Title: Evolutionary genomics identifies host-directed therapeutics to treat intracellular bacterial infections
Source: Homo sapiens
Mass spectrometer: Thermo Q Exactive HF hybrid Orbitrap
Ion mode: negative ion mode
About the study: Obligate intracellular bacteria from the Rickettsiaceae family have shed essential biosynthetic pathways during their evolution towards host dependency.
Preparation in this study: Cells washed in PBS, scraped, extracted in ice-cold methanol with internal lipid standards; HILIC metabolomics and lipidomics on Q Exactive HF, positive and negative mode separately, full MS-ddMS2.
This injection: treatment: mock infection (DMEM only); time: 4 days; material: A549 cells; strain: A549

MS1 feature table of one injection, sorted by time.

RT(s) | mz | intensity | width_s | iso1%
29 | 253.1444 | 2.8e5 | 7 | -
30 | 388.1913 | 2.7e5 | 3 | -
30 | 437.2391 | 2.1e5 | 3 | -
30 | 507.2809 | 2.0e5 | 3 | -
30 | 387.2027 | 1.9e5 | 4 | -
30 | 373.1868 | 2.6e5 | 6 | -
30 | 257.1757 | 2.1e5 | 3 | -
30 | 344.2188 | 2.1e5 | 2 | -
30 | 314.2085 | 2.4e5 | 2 | -
30 | 447.2236 | 2.1e5 | 6 | -
30 | 353.2333 | 1.8e5 | 3 | -
31 | 447.1346 | 3.0e5 | 2 | -
31 | 270.2077 | 4.2e5 | 2 | 18
32 | 277.1445 | 2.9e5 | 2 | -
32 | 316.9677 | 2.4e5 | 2 | -
32 | 236.1052 | 9.9e5 | 3 | 11
32 | 221.1543 | 7.0e5 | 2 | 13
32 | 271.1917 | 2.4e5 | 3 | 25
32 | 269.1760 | 2.0e5 | 3 | 18
32 | 297.9589 | 2.9e5 | 2 | -
32 | 311.1865 | 5.8e5 | 2 | 20
33 | 229.1806 | 4.3e5 | 3 | 18
33 | 223.1336 | 2.9e5 | 3 | 10
33 | 227.1649 | 3.9e5 | 6 | 17
33 | 502.0145 | 1.9e5 | 3 | -
34 | 224.1653 | 4.2e5 | 3 | 14
34 | 249.1495 | 6.4e5 | 3 | 16
35 | 492.0763 | 6.4e5 | 2 | 29
35 | 293.1431 | 2.3e5 | 2 | -
35 | 283.1916 | 2.1e5 | 4 | -
35 | 241.1444 | 2.4e5 | 6 | -
35 | 365.1183 | 2.4e5 | 3 | 26
36 | 341.9851 | 8.6e5 | 3 | 8
36 | 570.1547 | 3.9e5 | 2 | 25
36 | 382.9591 | 2.4e5 | 2 | -
36 | 243.1964 | 5.0e5 | 3 | 15
36 | 285.2071 | 3.0e5 | 4 | 30
37 | 375.2420 | 4.7e5 | 3 | 20
37 | 240.1603 | 3.2e5 | 2 | -
37 | 453.2588 | 3.5e5 | 2 | 25
37 | 421.2687 | 2.0e5 | 2 | -
38 | 241.1807 | 3.8e5 | 7 | 21
38 | 445.1870 | 6.8e5 | 5 | 27
40 | 275.1655 | 3.6e5 | 4 | -
40 | 449.3274 | 2.0e5 | 2 | 34
41 | 255.1966 | 6.2e5 | 4 | 22
41 | 350.1256 | 4.8e5 | 3 | 18
41 | 257.2122 | 2.5e5 | 4 | 23
41 | 333.1354 | 2.0e5 | 3 | -
42 | 489.2133 | 8.2e5 | 3 | 26
42 | 505.2085 | 7.8e5 | 3 | 30
42 | 491.1927 | 5.8e5 | 3 | 29
42 | 481.1638 | 5.6e5 | 2 | 27
42 | 347.1511 | 3.5e5 | 3 | -
42 | 402.0063 | 3.1e5 | 3 | -
42 | 711.3433 | 2.0e5 | 2 | 49
42 | 508.1826 | 6.7e5 | 3 | 29
42 | 475.1975 | 4.2e5 | 3 | 34
42 | 472.1976 | 2.6e5 | 3 | 20
42 | 416.0221 | 4.5e5 | 3 | -
43 | 333.2073 | 3.2e5 | 3 | -
43 | 233.1544 | 2.5e5 | 5 | -
43 | 345.2647 | 3.8e5 | 3 | 26
44 | 562.9573 | 2.5e5 | 5 | -
45 | 311.9748 | 4.2e5 | 3 | -
45 | 284.2232 | 2.9e5 | 3 | 19
47 | 475.1976 | 6.7e5 | 2 | 28
47 | 465.1687 | 4.7e5 | 3 | 30
47 | 472.1979 | 4.3e5 | 3 | 24
47 | 492.1880 | 2.0e5 | 2 | 31
47 | 489.2135 | 1.0e6 | 3 | 30
49 | 279.1637 | 2.9e5 | 4 | -
49 | 271.2280 | 7.1e5 | 4 | 21
49 | 619.2898 | 4.0e5 | 3 | 36
50 | 310.1777 | 3.1e5 | 3 | -
50 | 396.1462 | 2.6e5 | 6 | 27
50 | 393.1719 | 3.4e5 | 6 | 28
50 | 371.2804 | 2.6e5 | 3 | 19
50 | 379.1562 | 2.3e5 | 5 | 22
51 | 269.2124 | 6.1e5 | 17 | -
52 | 235.1701 | 3.3e5 | 3 | 19
54 | 555.2733 | 2.6e5 | 3 | 33
55 | 354.2038 | 1.9e5 | 4 | -
57 | 353.2005 | 1.0e6 | 4 | -
57 | 434.2372 | 3.1e5 | 3 | 24
57 | 479.2838 | 6.6e5 | 4 | 30
57 | 526.3156 | 3.4e5 | 2 | 24
57 | 512.2998 | 2.7e5 | 3 | 23
57 | 319.2279 | 2.2e5 | 7 | -
58 | 498.2630 | 7.2e5 | 2 | 32
59 | 421.2268 | 3.9e5 | 4 | 25
60 | 407.1874 | 3.4e5 | 5 | 26
60 | 410.1619 | 2.8e5 | 4 | -
60 | 393.1720 | 2.2e5 | 5 | 28
61 | 397.2265 | 5.8e5 | 4 | 23
61 | 321.2435 | 2.0e5 | 8 | 30
62 | 526.3154 | 3.7e5 | 2 | 26
62 | 512.2996 | 3.2e5 | 2 | 35
63 | 339.2151 | 2.4e5 | 4 | 18
63 | 441.2528 | 3.5e5 | 4 | 30
63 | 225.2220 | 3.1e5 | 5 | 18
63 | 608.3760 | 2.5e5 | 4 | 51
64 | 354.1504 | 8.6e5 | 6 | 30
64 | 474.2626 | 7.9e5 | 3 | 23
64 | 398.1401 | 4.3e5 | 6 | 26
64 | 356.2055 | 3.9e5 | 6 | 23
64 | 603.5038 | 2.0e5 | 3 | -
64 | 353.2310 | 4.1e5 | 6 | 25
64 | 662.9517 | 3.3e5 | 5 | -
64 | 571.2895 | 2.8e5 | 3 | -
65 | 597.3053 | 5.8e5 | 4 | 41
65 | 522.2840 | 6.8e5 | 4 | 32
65 | 450.2627 | 1.1e6 | 8 | -
66 | 388.1555 | 5.9e5 | 3 | -
66 | 554.3105 | 4.0e5 | 3 | 28
67 | 540.2945 | 4.2e5 | 2 | -
67 | 493.3536 | 3.8e5 | 2 | 27
67 | 552.3312 | 1.6e6 | 3 | 29
67 | 538.3153 | 1.3e6 | 3 | 32
67 | 387.2751 | 2.1e5 | 1 | -
67 | 237.1856 | 2.0e5 | 2 | -
68 | 567.2859 | 1.2e6 | 4 | 41
68 | 469.2494 | 8.0e5 | 4 | -
68 | 1029.6270 | 7.4e5 | 3 | 53
68 | 604.3312 | 7.4e5 | 3 | 39
68 | 301.7891 | 6.7e5 | 3 | -
68 | 596.3261 | 3.5e5 | 3 | -
68 | 670.3343 | 3.1e5 | 3 | -
68 | 635.2737 | 2.6e5 | 3 | -
68 | 620.3375 | 2.4e5 | 3 | -
69 | 578.3159 | 1.7e6 | 3 | 36
69 | 570.2610 | 1.6e6 | 3 | 45
69 | 470.2570 | 8.1e5 | 3 | -
69 | 485.4839 | 6.5e5 | 2 | -
69 | 584.3265 | 4.9e5 | 3 | -
69 | 233.1543 | 4.4e5 | 5 | -
69 | 817.5593 | 4.4e5 | 3 | 58
69 | 649.2890 | 3.3e5 | 3 | -
69 | 295.2278 | 3.0e5 | 24 | -
69 | 600.3095 | 2.8e5 | 3 | -
69 | 757.5198 | 2.7e5 | 3 | -
69 | 608.3267 | 8.4e5 | 3 | 31
69 | 553.2706 | 7.0e5 | 3 | 31
69 | 971.5740 | 5.9e5 | 2 | 62
69 | 993.5561 | 4.7e5 | 3 | -
69 | 566.3151 | 3.8e5 | 3 | -
69 | 362.2371 | 3.8e5 | 4 | -
69 | 622.3425 | 3.1e5 | 4 | -
69 | 451.2659 | 2.8e5 | 5 | -
69 | 659.2482 | 2.6e5 | 4 | -
69 | 428.2109 | 2.2e5 | 3 | -
69 | 650.3377 | 4.4e5 | 4 | -
69 | 634.3412 | 4.2e5 | 4 | -
69 | 543.2422 | 2.7e5 | 3 | -
70 | 301.7928 | 7.0e5 | 2 | -
70 | 483.3556 | 3.3e5 | 2 | -
70 | 321.2435 | 2.2e5 | 6 | -
71 | 597.3055 | 7.8e5 | 3 | 46
73 | 602.3473 | 2.5e5 | 3 | 36
73 | 380.1661 | 2.2e5 | 5 | 33
73 | 588.3317 | 2.1e5 | 2 | -
74 | 623.3209 | 3.0e5 | 7 | -
74 | 582.2820 | 6.1e5 | 3 | 37
74 | 299.2590 | 4.6e5 | 6 | 25
74 | 622.3731 | 3.3e5 | 3 | 29
74 | 568.2664 | 3.0e5 | 3 | 38
74 | 332.2807 | 2.0e5 | 4 | -
74 | 307.1948 | 1.8e5 | 4 | -
75 | 509.2885 | 8.2e5 | 4 | 33
75 | 713.3531 | 1.9e5 | 4 | -
75 | 337.2056 | 8.0e5 | 4 | 20
75 | 578.3469 | 2.3e5 | 3 | 32
75 | 564.3316 | 2.0e5 | 3 | 30
75 | 221.1543 | 1.2e6 | 3 | 16
76 | 388.2529 | 7.5e5 | 4 | 26
76 | 415.2638 | 2.0e5 | 4 | 28
77 | 476.2784 | 8.2e5 | 4 | 27
77 | 358.2423 | 2.7e5 | 3 | 22
78 | 580.3264 | 1.1e6 | 3 | 30
78 | 566.3106 | 9.4e5 | 3 | 29
78 | 666.0609 | 2.6e5 | 5 | -
79 | 550.3159 | 2.3e5 | 4 | 31
80 | 488.2785 | 2.2e5 | 3 | 25
80 | 250.1448 | 6.1e5 | 4 | 16
81 | 225.1856 | 9.5e5 | 4 | 17
81 | 634.2772 | 3.6e5 | 3 | 43
81 | 526.2942 | 2.8e5 | 3 | 39
82 | 372.2578 | 2.8e5 | 3 | -
82 | 564.3317 | 2.0e5 | 5 | -
82 | 578.3471 | 2.0e5 | 5 | 47
83 | 616.3263 | 6.9e5 | 3 | 36
83 | 630.3422 | 7.9e5 | 3 | 38
84 | 385.2529 | 2.3e5 | 3 | 36
85 | 285.2436 | 3.1e5 | 14 | -
85 | 301.7941 | 2.3e5 | 3 | -
85 | 610.2767 | 1.6e6 | 3 | 31
85 | 596.2611 | 7.1e5 | 3 | 36
85 | 613.2521 | 3.6e5 | 3 | 29
85 | 692.2801 | 3.0e5 | 3 | 32
86 | 381.2317 | 9.1e5 | 3 | 17
